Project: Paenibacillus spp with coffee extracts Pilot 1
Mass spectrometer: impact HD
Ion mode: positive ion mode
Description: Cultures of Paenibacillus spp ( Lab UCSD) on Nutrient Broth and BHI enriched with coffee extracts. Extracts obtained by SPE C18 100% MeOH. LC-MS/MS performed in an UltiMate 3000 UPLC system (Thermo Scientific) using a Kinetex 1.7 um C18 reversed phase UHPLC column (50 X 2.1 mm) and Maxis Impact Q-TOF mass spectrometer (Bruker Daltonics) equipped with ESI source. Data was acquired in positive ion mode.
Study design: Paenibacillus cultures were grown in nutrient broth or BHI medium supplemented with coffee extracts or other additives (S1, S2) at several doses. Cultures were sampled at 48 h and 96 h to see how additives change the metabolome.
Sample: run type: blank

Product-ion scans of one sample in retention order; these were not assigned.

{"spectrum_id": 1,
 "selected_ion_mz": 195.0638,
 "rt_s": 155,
 "mz": [138.035, 195.063, 110.036, 123.010, 83.020, 132.927, 150.940, 109.004, 154.046, 139.039, 98.022, 72.894, 69.001],
 "abundance": [1.00, 0.31, 0.23, 0.19, 0.09, 0.07, 0.06, 0.05, 0.04, 0.04, 0.03, 0.02, 0.02]}

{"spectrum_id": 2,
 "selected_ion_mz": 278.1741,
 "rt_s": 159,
 "mz": [98.938, 116.953, 134.965, 191.061, 233.110, 105.033, 155.057, 218.088, 84.041, 117.035, 192.065, 205.079, 132.926, 91.015, 110.036, 179.058, 190.054, 178.053],
 "abundance": [1.00, 0.40, 0.26, 0.18, 0.17, 0.16, 0.16, 0.15, 0.14, 0.14, 0.13, 0.12, 0.11, 0.11, 0.11, 0.11, 0.10, 0.10]}

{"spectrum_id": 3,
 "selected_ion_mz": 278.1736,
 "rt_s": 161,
 "mz": [98.938, 116.952, 218.085, 203.062, 233.110, 117.036, 191.060, 105.033, 155.057, 91.016, 152.979, 205.079, 134.963, 120.046, 110.037, 115.021, 179.062, 178.054],
 "abundance": [1.00, 0.41, 0.28, 0.27, 0.24, 0.23, 0.23, 0.21, 0.19, 0.18, 0.17, 0.14, 0.13, 0.12, 0.11, 0.10, 0.09, 0.09]}

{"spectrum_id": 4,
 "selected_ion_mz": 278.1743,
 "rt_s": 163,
 "mz": [98.938, 116.952, 191.062, 218.086, 110.036, 205.078, 155.058, 233.112, 105.033, 117.035, 134.965, 179.057, 84.040, 203.064, 152.979, 178.049, 278.175, 91.017],
 "abundance": [1.00, 0.47, 0.37, 0.22, 0.21, 0.19, 0.18, 0.17, 0.17, 0.17, 0.14, 0.13, 0.13, 0.12, 0.11, 0.11, 0.11, 0.10]}

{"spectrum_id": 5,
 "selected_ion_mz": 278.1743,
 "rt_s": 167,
 "mz": [98.937, 191.061, 116.952, 105.034, 205.078, 218.088, 134.964, 117.036, 178.052, 233.112, 195.066, 278.172, 204.070, 110.036, 194.975, 129.037, 179.061, 155.056],
 "abundance": [1.00, 0.34, 0.31, 0.31, 0.22, 0.21, 0.20, 0.20, 0.17, 0.17, 0.15, 0.15, 0.14, 0.13, 0.12, 0.11, 0.11, 0.09]}

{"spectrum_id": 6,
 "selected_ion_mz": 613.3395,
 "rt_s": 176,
 "mz": [613.339, 120.044, 136.044, 470.903, 197.106, 86.056, 189.064, 129.069, 175.011],
 "abundance": [1.00, 0.14, 0.11, 0.07, 0.06, 0.06, 0.06, 0.06, 0.06]}

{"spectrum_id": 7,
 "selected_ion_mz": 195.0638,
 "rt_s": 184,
 "mz": [138.035, 110.036, 195.063, 123.010, 83.020, 109.003, 154.044, 139.038, 132.925, 150.940, 70.022, 98.023, 111.020, 124.079, 69.001, 81.004],
 "abundance": [1.00, 0.30, 0.27, 0.18, 0.09, 0.06, 0.05, 0.04, 0.04, 0.04, 0.03, 0.03, 0.03, 0.02, 0.02, 0.02]}

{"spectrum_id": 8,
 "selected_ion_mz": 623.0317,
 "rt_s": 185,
 "mz": [540.003, 623.031, 477.983, 558.014, 393.961, 475.988, 455.980, 413.969, 415.964, 331.941, 351.949, 541.005, 289.927, 457.976, 353.944, 287.932, 269.920, 125.959],
 "abundance": [1.00, 0.82, 0.39, 0.32, 0.23, 0.21, 0.19, 0.15, 0.13, 0.11, 0.09, 0.09, 0.07, 0.06, 0.05, 0.05, 0.05, 0.04]}

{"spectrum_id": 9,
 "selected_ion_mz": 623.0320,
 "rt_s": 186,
 "mz": [540.003, 623.031, 477.984, 558.014, 393.962, 475.989, 455.982, 413.970, 331.941, 415.966, 351.949, 541.006, 289.928, 457.977, 395.958, 333.937, 269.921, 373.956],
 "abundance": [1.00, 0.76, 0.38, 0.32, 0.25, 0.22, 0.22, 0.15, 0.14, 0.14, 0.10, 0.09, 0.08, 0.07, 0.05, 0.05, 0.05, 0.05]}

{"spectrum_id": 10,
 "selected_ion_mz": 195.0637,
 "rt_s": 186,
 "mz": [138.035, 110.036, 195.063, 123.010, 83.020, 154.044, 109.004, 139.038, 150.940, 132.927, 111.020, 98.022, 124.078, 69.002, 72.895],
 "abundance": [1.00, 0.28, 0.25, 0.15, 0.08, 0.05, 0.04, 0.04, 0.03, 0.03, 0.03, 0.03, 0.03, 0.02, 0.02]}

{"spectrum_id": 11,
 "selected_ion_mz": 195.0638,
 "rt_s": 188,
 "mz": [138.035, 195.063, 110.036, 123.010, 83.020, 109.004, 154.045, 70.022, 98.022, 124.079, 150.940, 139.039, 132.926],
 "abundance": [1.00, 0.28, 0.27, 0.18, 0.08, 0.05, 0.05, 0.04, 0.03, 0.03, 0.03, 0.03, 0.02]}

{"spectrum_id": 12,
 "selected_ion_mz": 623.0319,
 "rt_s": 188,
 "mz": [540.003, 623.031, 477.984, 558.015, 475.988, 393.962, 455.981, 413.969, 331.942, 415.965, 541.006, 351.949, 289.928, 457.978, 290.914, 287.931, 333.938, 269.920],
 "abundance": [1.00, 0.79, 0.38, 0.31, 0.23, 0.21, 0.19, 0.16, 0.13, 0.13, 0.10, 0.09, 0.07, 0.06, 0.05, 0.05, 0.04, 0.04]}

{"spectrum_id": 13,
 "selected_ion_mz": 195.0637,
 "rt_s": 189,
 "mz": [138.035, 110.036, 195.063, 123.009, 83.021, 150.940, 109.003, 139.036, 154.044, 124.078, 132.927, 69.000, 70.022, 111.020, 72.894],
 "abundance": [1.00, 0.26, 0.23, 0.18, 0.06, 0.05, 0.05, 0.04, 0.04, 0.04, 0.03, 0.03, 0.02, 0.02, 0.02]}

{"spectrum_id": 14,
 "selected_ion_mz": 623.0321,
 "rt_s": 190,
 "mz": [540.003, 623.032, 477.984, 558.014, 393.962, 475.989, 455.982, 415.965, 413.969, 331.942, 351.948, 541.007, 289.928, 457.978, 373.955, 329.945, 287.932, 353.945],
 "abundance": [1.00, 0.80, 0.38, 0.33, 0.25, 0.22, 0.19, 0.15, 0.15, 0.12, 0.09, 0.08, 0.07, 0.06, 0.05, 0.05, 0.05, 0.05]}

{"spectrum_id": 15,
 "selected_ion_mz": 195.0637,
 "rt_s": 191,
 "mz": [138.035, 110.036, 195.063, 123.010, 83.020, 150.940, 139.038, 154.045, 109.004, 132.927, 72.894, 70.023, 98.023, 69.002, 124.078],
 "abundance": [1.00, 0.30, 0.27, 0.21, 0.10, 0.06, 0.05, 0.04, 0.04, 0.04, 0.03, 0.03, 0.03, 0.02, 0.02]}

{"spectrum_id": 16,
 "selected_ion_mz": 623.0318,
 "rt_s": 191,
 "mz": [540.003, 623.031, 477.985, 558.014, 475.988, 393.961, 455.981, 413.970, 331.941, 415.964, 541.006, 351.949, 289.928, 457.977, 269.920, 329.945, 291.923, 290.913],
 "abundance": [1.00, 0.78, 0.36, 0.33, 0.24, 0.23, 0.18, 0.15, 0.15, 0.13, 0.10, 0.09, 0.07, 0.07, 0.05, 0.04, 0.04, 0.04]}

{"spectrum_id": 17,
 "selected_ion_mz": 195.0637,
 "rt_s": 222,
 "mz": [138.035, 110.036, 195.064, 123.010, 83.020, 139.038, 109.004, 154.046, 70.022, 132.927, 98.023, 150.940],
 "abundance": [1.00, 0.27, 0.25, 0.15, 0.10, 0.05, 0.04, 0.04, 0.04, 0.03, 0.03, 0.02]}

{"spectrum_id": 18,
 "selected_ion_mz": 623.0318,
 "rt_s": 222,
 "mz": [540.003, 623.031, 477.984, 558.014, 475.989, 393.962, 455.982, 413.969, 415.964, 331.941, 351.949, 541.005, 289.928, 457.978, 269.921, 353.944, 125.958, 395.959],
 "abundance": [1.00, 0.81, 0.39, 0.35, 0.23, 0.23, 0.20, 0.17, 0.15, 0.14, 0.09, 0.09, 0.08, 0.06, 0.05, 0.05, 0.05, 0.04]}

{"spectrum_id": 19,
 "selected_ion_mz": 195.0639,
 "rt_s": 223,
 "mz": [138.035, 110.036, 195.064, 123.010, 83.020, 109.005, 139.039, 154.045, 98.023, 150.939],
 "abundance": [1.00, 0.31, 0.26, 0.17, 0.07, 0.06, 0.04, 0.04, 0.03, 0.03]}

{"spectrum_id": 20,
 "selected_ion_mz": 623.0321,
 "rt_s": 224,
 "mz": [540.003, 623.031, 477.984, 558.014, 393.962, 475.989, 455.981, 415.965, 413.969, 331.942, 351.949, 541.005, 289.929, 457.977, 269.919, 290.913, 287.932, 373.953],
 "abundance": [1.00, 0.81, 0.35, 0.33, 0.22, 0.22, 0.18, 0.15, 0.14, 0.11, 0.10, 0.09, 0.06, 0.06, 0.05, 0.05, 0.04, 0.04]}

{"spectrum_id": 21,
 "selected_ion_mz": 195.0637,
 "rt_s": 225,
 "mz": [138.035, 110.036, 195.063, 123.009, 83.020, 109.004, 154.045, 139.036, 124.079, 70.023, 98.024, 69.001, 132.926],
 "abundance": [1.00, 0.28, 0.23, 0.17, 0.08, 0.06, 0.04, 0.04, 0.03, 0.03, 0.03, 0.02, 0.02]}

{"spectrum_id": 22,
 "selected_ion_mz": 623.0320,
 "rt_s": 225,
 "mz": [540.003, 623.032, 477.984, 558.015, 393.962, 475.988, 455.982, 413.969, 415.965, 331.941, 541.006, 351.949, 457.978, 290.912, 289.928, 287.932, 373.953, 353.946],
 "abundance": [1.00, 0.84, 0.38, 0.33, 0.24, 0.21, 0.19, 0.14, 0.13, 0.13, 0.10, 0.09, 0.07, 0.06, 0.06, 0.05, 0.05, 0.05]}

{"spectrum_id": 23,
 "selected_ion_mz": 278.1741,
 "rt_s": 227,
 "mz": [191.061, 233.112, 218.087, 117.036, 205.078, 105.034, 91.016, 179.059, 204.070, 155.057, 203.063, 178.052, 192.066, 278.174, 129.037, 193.076, 115.020, 217.079],
 "abundance": [1.00, 0.70, 0.70, 0.67, 0.55, 0.53, 0.47, 0.37, 0.37, 0.37, 0.34, 0.32, 0.27, 0.26, 0.23, 0.16, 0.16, 0.14]}

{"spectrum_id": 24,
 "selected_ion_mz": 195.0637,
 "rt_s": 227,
 "mz": [138.035, 195.063, 110.036, 123.009, 83.020, 139.038, 109.004, 154.044, 150.939, 69.000, 111.021, 98.022, 132.928],
 "abundance": [1.00, 0.26, 0.26, 0.15, 0.06, 0.06, 0.04, 0.03, 0.03, 0.03, 0.02, 0.02, 0.02]}

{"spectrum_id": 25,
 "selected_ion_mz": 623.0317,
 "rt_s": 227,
 "mz": [540.003, 623.032, 477.985, 558.014, 393.962, 475.987, 455.981, 413.969, 415.965, 331.941, 351.949, 541.005, 457.978, 289.928, 329.946, 287.932, 311.934, 395.958],
 "abundance": [1.00, 0.80, 0.38, 0.33, 0.25, 0.22, 0.21, 0.14, 0.13, 0.12, 0.11, 0.08, 0.07, 0.07, 0.05, 0.05, 0.05, 0.04]}

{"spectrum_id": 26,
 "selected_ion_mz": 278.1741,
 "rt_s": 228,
 "mz": [191.061, 218.087, 117.036, 233.112, 205.078, 105.034, 91.016, 179.059, 204.070, 155.057, 203.063, 178.052, 192.067, 129.037, 278.174, 115.020, 193.076, 217.080],
 "abundance": [1.00, 0.71, 0.67, 0.63, 0.59, 0.57, 0.52, 0.39, 0.39, 0.39, 0.37, 0.33, 0.27, 0.25, 0.24, 0.16, 0.16, 0.15]}

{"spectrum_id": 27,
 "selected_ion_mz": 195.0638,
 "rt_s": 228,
 "mz": [138.035, 110.036, 195.064, 123.010, 83.021, 154.045, 109.004, 139.038, 98.023, 132.927, 69.002],
 "abundance": [1.00, 0.26, 0.24, 0.14, 0.08, 0.05, 0.04, 0.03, 0.03, 0.02, 0.02]}

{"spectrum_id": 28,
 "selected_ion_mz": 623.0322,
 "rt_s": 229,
 "mz": [540.003, 623.032, 477.984, 558.014, 393.962, 475.989, 455.981, 413.968, 415.965, 331.942, 541.007, 351.949, 289.929, 457.978, 269.920, 353.945, 125.959, 290.912],
 "abundance": [1.00, 0.79, 0.37, 0.31, 0.24, 0.22, 0.20, 0.15, 0.15, 0.12, 0.09, 0.08, 0.08, 0.06, 0.05, 0.05, 0.05, 0.05]}

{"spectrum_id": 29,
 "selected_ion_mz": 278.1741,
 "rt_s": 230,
 "mz": [191.061, 218.087, 117.036, 233.112, 105.034, 205.078, 91.016, 155.057, 179.059, 204.070, 203.062, 178.052, 192.067, 278.174, 129.037, 193.076, 115.020, 217.079],
 "abundance": [1.00, 0.71, 0.61, 0.58, 0.57, 0.51, 0.48, 0.36, 0.36, 0.34, 0.33, 0.31, 0.25, 0.22, 0.19, 0.15, 0.14, 0.12]}

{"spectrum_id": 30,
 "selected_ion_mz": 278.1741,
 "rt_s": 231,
 "mz": [191.061, 218.087, 117.036, 233.112, 105.034, 205.078, 91.016, 203.062, 155.057, 179.059, 204.070, 178.052, 192.067, 129.037, 278.174, 217.079, 193.077, 115.019],
 "abundance": [1.00, 0.70, 0.68, 0.57, 0.52, 0.50, 0.49, 0.38, 0.38, 0.36, 0.36, 0.33, 0.27, 0.24, 0.21, 0.15, 0.14, 0.14]}

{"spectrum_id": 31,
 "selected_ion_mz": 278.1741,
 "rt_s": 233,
 "mz": [191.061, 218.087, 117.036, 233.112, 105.034, 205.078, 91.015, 155.057, 203.063, 204.069, 179.059, 178.052, 192.067, 129.037, 278.174, 193.076, 115.020, 234.116],
 "abundance": [1.00, 0.62, 0.58, 0.56, 0.53, 0.50, 0.43, 0.36, 0.33, 0.30, 0.29, 0.27, 0.25, 0.20, 0.20, 0.16, 0.14, 0.11]}

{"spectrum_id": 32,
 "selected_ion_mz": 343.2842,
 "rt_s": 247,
 "mz": [240.212, 110.036, 241.219, 104.957, 120.048, 98.936, 83.020, 147.087, 183.148, 110.071],
 "abundance": [1.00, 0.13, 0.12, 0.12, 0.07, 0.06, 0.06, 0.05, 0.05, 0.05]}

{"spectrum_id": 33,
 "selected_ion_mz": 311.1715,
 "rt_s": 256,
 "mz": [209.095, 153.026, 191.082, 111.009, 237.092, 210.099, 98.939, 181.096, 163.083, 155.054, 134.964, 70.022, 83.008, 108.992, 238.094, 135.014, 154.027, 116.951],
 "abundance": [1.00, 0.31, 0.15, 0.14, 0.13, 0.11, 0.09, 0.08, 0.05, 0.04, 0.04, 0.03, 0.03, 0.03, 0.03, 0.03, 0.03, 0.03]}

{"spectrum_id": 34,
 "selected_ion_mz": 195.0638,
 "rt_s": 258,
 "mz": [138.035, 110.036, 195.064, 123.009, 83.021, 139.040, 109.005, 98.023, 154.044, 70.022],
 "abundance": [1.00, 0.29, 0.24, 0.17, 0.06, 0.04, 0.04, 0.03, 0.03, 0.03]}

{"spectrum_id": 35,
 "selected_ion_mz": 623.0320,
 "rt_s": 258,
 "mz": [540.004, 623.031, 477.985, 558.014, 393.962, 475.988, 455.982, 415.965, 413.970, 331.941, 541.005, 351.950, 289.928, 457.979, 329.946, 353.944, 269.921, 290.912],
 "abundance": [1.00, 0.79, 0.36, 0.34, 0.24, 0.24, 0.18, 0.16, 0.14, 0.12, 0.10, 0.09, 0.06, 0.06, 0.05, 0.05, 0.05, 0.05]}

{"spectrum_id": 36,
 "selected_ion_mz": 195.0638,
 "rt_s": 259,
 "mz": [138.035, 110.036, 195.064, 123.009, 83.020, 139.039, 109.004, 98.022, 69.001],
 "abundance": [1.00, 0.29, 0.25, 0.19, 0.09, 0.04, 0.04, 0.04, 0.03]}

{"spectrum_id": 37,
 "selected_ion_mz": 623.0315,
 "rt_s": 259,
 "mz": [540.003, 623.031, 477.984, 558.015, 475.988, 393.962, 455.981, 413.969, 415.964, 331.942, 351.948, 541.005, 289.928, 457.977, 353.944, 373.954, 269.919, 290.912],
 "abundance": [1.00, 0.84, 0.36, 0.35, 0.22, 0.21, 0.21, 0.16, 0.13, 0.13, 0.09, 0.09, 0.08, 0.06, 0.05, 0.05, 0.05, 0.04]}

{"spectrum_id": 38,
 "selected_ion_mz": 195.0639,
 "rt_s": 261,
 "mz": [138.035, 110.036, 195.063, 123.010, 83.020, 109.004, 139.038, 69.001, 70.022, 98.022],
 "abundance": [1.00, 0.30, 0.26, 0.20, 0.11, 0.06, 0.03, 0.03, 0.02, 0.02]}

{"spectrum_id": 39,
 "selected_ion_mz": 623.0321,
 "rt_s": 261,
 "mz": [540.003, 623.031, 477.984, 558.013, 393.962, 455.982, 475.988, 413.967, 415.965, 331.942, 351.949, 541.005, 289.928, 457.975, 125.959, 353.945, 269.921, 329.945],
 "abundance": [1.00, 0.81, 0.38, 0.32, 0.27, 0.22, 0.22, 0.16, 0.15, 0.14, 0.09, 0.09, 0.08, 0.07, 0.05, 0.05, 0.05, 0.05]}

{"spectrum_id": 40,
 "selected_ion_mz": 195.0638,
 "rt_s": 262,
 "mz": [138.035, 110.036, 195.063, 123.010, 83.020, 109.005, 154.045, 139.038, 69.002, 70.023, 98.022, 132.926],
 "abundance": [1.00, 0.30, 0.23, 0.17, 0.07, 0.05, 0.03, 0.03, 0.03, 0.02, 0.02, 0.02]}

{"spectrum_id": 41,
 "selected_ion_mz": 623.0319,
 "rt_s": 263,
 "mz": [540.003, 623.032, 477.985, 558.015, 393.962, 475.988, 455.981, 413.969, 415.965, 331.941, 541.006, 351.948, 457.978, 289.928, 353.943, 395.958, 290.911, 269.920],
 "abundance": [1.00, 0.83, 0.39, 0.33, 0.26, 0.23, 0.19, 0.17, 0.16, 0.12, 0.11, 0.09, 0.08, 0.07, 0.06, 0.05, 0.05, 0.05]}

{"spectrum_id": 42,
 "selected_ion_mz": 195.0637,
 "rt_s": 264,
 "mz": [138.035, 110.036, 195.063, 123.009, 83.020, 109.004, 139.038, 132.927, 98.022, 154.045, 69.002],
 "abundance": [1.00, 0.27, 0.25, 0.19, 0.08, 0.05, 0.03, 0.03, 0.03, 0.03, 0.02]}

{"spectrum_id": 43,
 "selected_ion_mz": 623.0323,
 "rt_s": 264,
 "mz": [540.003, 623.032, 477.984, 558.014, 393.961, 475.988, 455.982, 413.970, 415.965, 331.940, 351.949, 541.005, 457.978, 289.928, 290.913, 329.946, 373.955, 353.944],
 "abundance": [1.00, 0.80, 0.37, 0.35, 0.24, 0.24, 0.19, 0.17, 0.14, 0.14, 0.10, 0.08, 0.07, 0.07, 0.06, 0.05, 0.05, 0.05]}

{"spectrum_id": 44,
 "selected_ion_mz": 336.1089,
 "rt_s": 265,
 "mz": [336.108, 98.939, 308.079, 234.942, 292.970, 116.951, 104.956, 331.107, 274.956, 313.095],
 "abundance": [1.00, 0.18, 0.11, 0.09, 0.07, 0.06, 0.05, 0.04, 0.04, 0.03]}

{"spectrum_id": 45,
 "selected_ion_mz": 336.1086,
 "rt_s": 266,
 "mz": [336.108, 308.079, 292.972, 98.937, 110.035, 104.956, 274.957, 216.927, 256.948, 148.982],
 "abundance": [1.00, 0.10, 0.06, 0.06, 0.04, 0.04, 0.03, 0.02, 0.02, 0.02]}

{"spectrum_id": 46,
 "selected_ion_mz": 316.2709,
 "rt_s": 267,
 "mz": [268.081, 98.936, 292.971, 212.083, 184.087, 269.084, 274.956, 95.048, 81.030, 84.042, 116.950, 130.972, 134.965],
 "abundance": [1.00, 0.21, 0.18, 0.14, 0.13, 0.10, 0.08, 0.07, 0.07, 0.06, 0.05, 0.05, 0.05]}

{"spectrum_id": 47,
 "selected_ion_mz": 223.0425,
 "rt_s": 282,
 "mz": [208.989, 207.010, 190.977, 209.991, 210.987, 191.978, 169.009, 192.974, 196.953, 208.011, 73.003, 198.963, 150.993, 214.962, 132.983, 91.020, 164.957, 136.978],
 "abundance": [1.00, 0.67, 0.61, 0.19, 0.08, 0.08, 0.07, 0.05, 0.05, 0.05, 0.04, 0.04, 0.04, 0.03, 0.03, 0.03, 0.03, 0.03]}

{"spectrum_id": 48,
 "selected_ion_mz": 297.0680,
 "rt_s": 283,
 "mz": [283.014, 266.983, 225.021, 265.002, 281.035, 267.982, 207.008, 248.971, 226.021, 285.017, 98.937, 284.016, 73.004, 227.000, 223.007, 282.036, 266.001, 268.978],
 "abundance": [1.00, 0.94, 0.54, 0.41, 0.36, 0.33, 0.18, 0.17, 0.16, 0.14, 0.13, 0.12, 0.11, 0.10, 0.08, 0.08, 0.07, 0.07]}

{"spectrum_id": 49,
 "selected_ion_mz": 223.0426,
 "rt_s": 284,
 "mz": [208.989, 207.010, 190.977, 209.991, 150.995, 132.982, 210.989, 196.954, 191.977, 208.009, 214.967, 98.937, 133.067, 91.020, 134.966, 188.996, 198.969, 170.015],
 "abundance": [1.00, 0.68, 0.47, 0.16, 0.15, 0.10, 0.08, 0.07, 0.07, 0.07, 0.07, 0.06, 0.05, 0.05, 0.05, 0.05, 0.05, 0.04]}

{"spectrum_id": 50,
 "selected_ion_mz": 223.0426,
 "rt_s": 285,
 "mz": [208.989, 190.976, 207.008, 169.008, 165.057, 150.996, 98.938, 209.994, 196.955, 73.005, 148.990, 191.977, 101.913, 170.990],
 "abundance": [1.00, 0.78, 0.43, 0.17, 0.14, 0.13, 0.12, 0.12, 0.09, 0.08, 0.07, 0.06, 0.06, 0.06]}

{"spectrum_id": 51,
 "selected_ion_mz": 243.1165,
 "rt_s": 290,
 "mz": [98.938, 116.951, 134.965, 120.047, 154.044, 98.021, 157.984, 152.978, 99.943, 70.022, 194.995, 91.016, 107.028, 148.055],
 "abundance": [1.00, 0.42, 0.20, 0.12, 0.08, 0.05, 0.03, 0.03, 0.03, 0.03, 0.03, 0.02, 0.02, 0.02]}

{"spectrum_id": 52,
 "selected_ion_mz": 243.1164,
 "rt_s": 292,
 "mz": [98.938, 116.951, 134.965, 152.979, 154.046, 243.115, 120.048, 124.053, 103.015, 153.037, 125.038, 138.961, 137.040, 93.033, 176.982],
 "abundance": [1.00, 0.45, 0.17, 0.13, 0.11, 0.11, 0.10, 0.07, 0.04, 0.04, 0.04, 0.03, 0.03, 0.03, 0.03]}

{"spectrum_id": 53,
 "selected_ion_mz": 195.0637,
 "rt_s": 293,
 "mz": [138.035, 110.035, 195.063, 123.009, 83.020, 109.004, 139.038, 154.046, 98.022, 70.021],
 "abundance": [1.00, 0.28, 0.25, 0.15, 0.07, 0.04, 0.04, 0.04, 0.03, 0.02]}

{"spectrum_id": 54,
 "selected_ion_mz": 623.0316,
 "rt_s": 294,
 "mz": [540.004, 623.032, 477.984, 558.015, 393.961, 475.988, 455.981, 413.968, 415.965, 331.941, 541.007, 351.949, 289.928, 457.979, 291.923, 373.954, 287.932, 269.921],
 "abundance": [1.00, 0.75, 0.38, 0.34, 0.23, 0.23, 0.18, 0.14, 0.14, 0.13, 0.09, 0.09, 0.06, 0.05, 0.05, 0.05, 0.04, 0.04]}

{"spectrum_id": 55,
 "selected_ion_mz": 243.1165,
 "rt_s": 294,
 "mz": [98.938, 116.952, 134.965, 120.047, 154.044, 152.978, 124.053, 139.969, 71.910, 148.054],
 "abundance": [1.00, 0.50, 0.16, 0.14, 0.08, 0.07, 0.06, 0.05, 0.05, 0.03]}

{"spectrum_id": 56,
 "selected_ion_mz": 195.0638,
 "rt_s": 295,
 "mz": [138.035, 195.064, 110.036, 123.009, 83.020, 109.005, 139.038, 154.044, 98.023, 70.022],
 "abundance": [1.00, 0.29, 0.28, 0.17, 0.08, 0.05, 0.04, 0.03, 0.03, 0.02]}

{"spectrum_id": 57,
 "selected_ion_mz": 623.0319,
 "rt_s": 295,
 "mz": [540.003, 623.032, 477.984, 558.015, 393.962, 475.989, 455.982, 413.970, 415.965, 331.942, 351.949, 541.005, 289.929, 457.977, 373.954, 269.922, 395.961, 353.945],
 "abundance": [1.00, 0.79, 0.38, 0.33, 0.25, 0.24, 0.20, 0.18, 0.14, 0.12, 0.09, 0.09, 0.08, 0.07, 0.06, 0.05, 0.05, 0.05]}

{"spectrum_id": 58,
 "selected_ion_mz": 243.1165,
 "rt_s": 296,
 "mz": [98.938, 116.952, 154.046, 120.046, 134.966, 124.053, 98.023, 139.969, 152.979, 172.087, 100.933, 91.016],
 "abundance": [1.00, 0.48, 0.13, 0.13, 0.10, 0.09, 0.07, 0.05, 0.04, 0.03, 0.03, 0.03]}

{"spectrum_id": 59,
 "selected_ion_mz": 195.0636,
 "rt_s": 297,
 "mz": [138.035, 110.036, 195.063, 123.009, 83.020, 109.004, 98.023, 154.044, 139.038, 111.020, 132.925, 70.022, 124.078],
 "abundance": [1.00, 0.32, 0.31, 0.22, 0.08, 0.05, 0.04, 0.04, 0.04, 0.03, 0.03, 0.02, 0.02]}

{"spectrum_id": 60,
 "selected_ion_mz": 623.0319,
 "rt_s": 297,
 "mz": [540.003, 623.031, 477.984, 558.015, 393.962, 475.988, 455.982, 413.970, 331.942, 415.964, 351.949, 541.006, 289.927, 457.976, 373.955, 287.933, 478.983, 269.920],
 "abundance": [1.00, 0.79, 0.41, 0.36, 0.26, 0.25, 0.21, 0.15, 0.13, 0.13, 0.09, 0.09, 0.07, 0.06, 0.06, 0.05, 0.05, 0.05]}

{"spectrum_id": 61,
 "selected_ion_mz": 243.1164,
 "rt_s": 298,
 "mz": [98.938, 116.951, 134.965, 120.047, 124.054, 154.044, 98.023, 153.043, 139.970, 70.021],
 "abundance": [1.00, 0.45, 0.21, 0.16, 0.15, 0.14, 0.06, 0.04, 0.04, 0.04]}

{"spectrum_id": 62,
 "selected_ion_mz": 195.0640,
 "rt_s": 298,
 "mz": [138.035, 110.036, 195.063, 123.009, 83.020, 109.004, 139.039, 98.024, 154.045, 132.925],
 "abundance": [1.00, 0.29, 0.23, 0.18, 0.09, 0.06, 0.04, 0.04, 0.03, 0.02]}

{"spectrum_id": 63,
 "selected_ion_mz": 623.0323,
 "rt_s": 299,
 "mz": [540.003, 623.032, 477.984, 558.015, 393.963, 475.989, 455.981, 413.969, 415.965, 331.941, 541.007, 351.949, 289.927, 457.978, 395.957, 329.945, 287.931, 125.958],
 "abundance": [1.00, 0.78, 0.40, 0.29, 0.26, 0.25, 0.19, 0.17, 0.16, 0.14, 0.10, 0.09, 0.07, 0.07, 0.06, 0.06, 0.05, 0.05]}

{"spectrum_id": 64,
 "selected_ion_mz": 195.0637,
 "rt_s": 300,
 "mz": [138.035, 110.036, 195.063, 123.009, 83.020, 139.038, 69.002, 98.022, 109.003, 154.047],
 "abundance": [1.00, 0.29, 0.28, 0.17, 0.09, 0.05, 0.03, 0.03, 0.03, 0.02]}

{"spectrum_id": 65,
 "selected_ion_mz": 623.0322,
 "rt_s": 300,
 "mz": [540.004, 623.032, 477.984, 558.014, 393.962, 475.989, 455.981, 413.968, 331.941, 415.965, 541.005, 351.949, 289.928, 457.977, 353.945, 291.923, 290.912, 269.920],
 "abundance": [1.00, 0.79, 0.39, 0.33, 0.24, 0.23, 0.21, 0.15, 0.14, 0.14, 0.10, 0.09, 0.06, 0.06, 0.06, 0.06, 0.05, 0.05]}

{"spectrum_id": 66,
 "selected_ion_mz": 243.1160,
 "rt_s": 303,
 "mz": [98.938, 116.952, 134.965, 154.044, 124.054, 152.976, 120.047, 98.023, 148.056],
 "abundance": [1.00, 0.43, 0.22, 0.15, 0.13, 0.12, 0.07, 0.06, 0.05]}

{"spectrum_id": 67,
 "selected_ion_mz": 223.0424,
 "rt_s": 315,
 "mz": [208.990, 190.978, 207.009, 209.991, 169.007, 192.974, 208.011, 191.979, 196.950, 116.951, 210.982, 150.992, 194.975],
 "abundance": [1.00, 0.54, 0.47, 0.13, 0.12, 0.10, 0.08, 0.08, 0.08, 0.06, 0.05, 0.05, 0.05]}

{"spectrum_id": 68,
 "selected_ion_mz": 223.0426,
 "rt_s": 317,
 "mz": [190.977, 208.990, 207.012, 150.994, 169.010, 196.953, 209.994, 194.969],
 "abundance": [1.00, 1.00, 0.71, 0.21, 0.16, 0.14, 0.13, 0.11]}

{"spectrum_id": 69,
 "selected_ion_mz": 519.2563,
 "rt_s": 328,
 "mz": [519.258, 517.369, 128.921, 188.944, 104.957, 517.473, 225.023, 214.950, 444.378, 186.973, 262.964, 123.084, 299.047],
 "abundance": [1.00, 0.22, 0.05, 0.05, 0.05, 0.04, 0.04, 0.03, 0.03, 0.03, 0.03, 0.03, 0.03]}

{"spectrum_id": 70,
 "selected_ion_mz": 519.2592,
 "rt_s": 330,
 "mz": [519.258, 517.366, 225.022, 64.933, 517.461, 128.922, 222.946, 188.943, 415.033],
 "abundance": [1.00, 0.30, 0.03, 0.03, 0.02, 0.02, 0.02, 0.02, 0.02]}

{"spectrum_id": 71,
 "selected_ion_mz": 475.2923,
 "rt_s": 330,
 "mz": [251.028, 307.095, 363.162, 473.341, 364.164, 252.032, 308.100, 147.087, 186.971, 104.958, 128.919, 90.937, 269.045, 419.229, 228.969],
 "abundance": [1.00, 0.98, 0.84, 0.59, 0.19, 0.15, 0.15, 0.07, 0.07, 0.05, 0.05, 0.05, 0.04, 0.04, 0.03]}

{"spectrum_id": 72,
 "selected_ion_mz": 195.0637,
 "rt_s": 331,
 "mz": [138.035, 110.036, 195.063, 123.010, 83.019, 109.005, 139.038, 69.001, 136.020, 98.023],
 "abundance": [1.00, 0.31, 0.26, 0.18, 0.08, 0.06, 0.05, 0.02, 0.02, 0.02]}

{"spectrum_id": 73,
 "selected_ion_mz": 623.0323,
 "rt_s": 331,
 "mz": [540.003, 623.031, 477.985, 558.015, 393.962, 455.981, 475.990, 413.969, 331.941, 415.965, 541.005, 351.949, 289.927, 457.977, 287.932, 329.945, 290.911, 333.935],
 "abundance": [1.00, 0.81, 0.39, 0.32, 0.24, 0.22, 0.21, 0.16, 0.14, 0.12, 0.10, 0.10, 0.08, 0.06, 0.06, 0.05, 0.05, 0.05]}

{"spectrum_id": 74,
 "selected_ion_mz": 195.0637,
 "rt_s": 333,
 "mz": [138.035, 110.036, 195.064, 123.009, 83.020, 139.038, 109.003, 154.044],
 "abundance": [1.00, 0.37, 0.24, 0.16, 0.07, 0.06, 0.05, 0.03]}
